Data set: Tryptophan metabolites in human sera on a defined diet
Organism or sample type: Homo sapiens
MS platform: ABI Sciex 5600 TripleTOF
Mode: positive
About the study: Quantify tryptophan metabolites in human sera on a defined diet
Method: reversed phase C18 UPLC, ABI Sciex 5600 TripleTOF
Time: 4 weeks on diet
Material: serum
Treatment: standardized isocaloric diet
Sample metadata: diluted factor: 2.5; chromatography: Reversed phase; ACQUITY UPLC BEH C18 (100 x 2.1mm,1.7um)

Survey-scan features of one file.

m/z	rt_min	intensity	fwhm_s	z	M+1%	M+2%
185.112	0.50	1.1e2	23	-	-	-
290.891	0.50	1.1e2	14	-	-	-
182.083	0.50	1.1e2	23	-	-	-
96.669	0.50	1.0e2	30	-	-	-
102.963	0.50	1.0e2	18	-	-	-
143.097	0.50	9.3e1	16	-	-	-
189.885	0.50	8.0e1	16	-	-	-
186.005	0.50	7.5e1	14	-	-	-
147.058	0.50	7.0e1	12	-	-	-
236.202	0.50	7.0e1	14	-	-	-
297.293	0.54	1.4e2	18	-	-	-
385.362	0.54	1.2e2	18	-	-	-
239.267	0.54	1.1e2	30	-	-	-
212.905	0.54	1.0e2	18	-	-	-
242.285	0.54	8.5e1	14	-	-	-
188.113	0.54	7.2e1	16	-	-	-
349.332	0.54	7.1e1	14	-	-	-
214.921	0.54	7.0e1	18	-	-	-
191.045	0.58	7.1e1	12	-	-	-
145.049	0.62	1.1e3	7	-	-	-
82.020	0.62	9.6e2	9	-	-	-
161.029	0.62	5.9e2	14	-	-	-
91.021	0.62	2.1e2	16	-	-	-
84.017	0.62	1.6e2	9	-	-	-
140.976	0.62	8.9e1	18	-	-	-
84.966	0.65	9.4e2	11	-	-	-
111.020	0.65	6.4e2	14	-	-	-
247.923	0.65	3.7e2	11	-	-	-
182.982	0.65	3.4e2	7	-	-	-
184.983	0.65	2.3e2	7	-	-	-
270.314	0.65	2.1e2	11	-	-	-
219.923	0.65	2.0e2	18	-	-	-
125.998	0.65	1.8e2	21	-	-	-
193.144	0.65	1.3e2	18	-	-	-
234.121	0.65	1.1e2	18	-	-	-
314.185	0.65	7.5e1	14	-	-	-
84.087	0.69	9.0e2	11	-	-	-
275.924	0.69	8.4e2	9	-	-	-
203.075	0.69	4.8e2	14	-	-	-
343.921	0.69	4.1e2	7	-	-	-
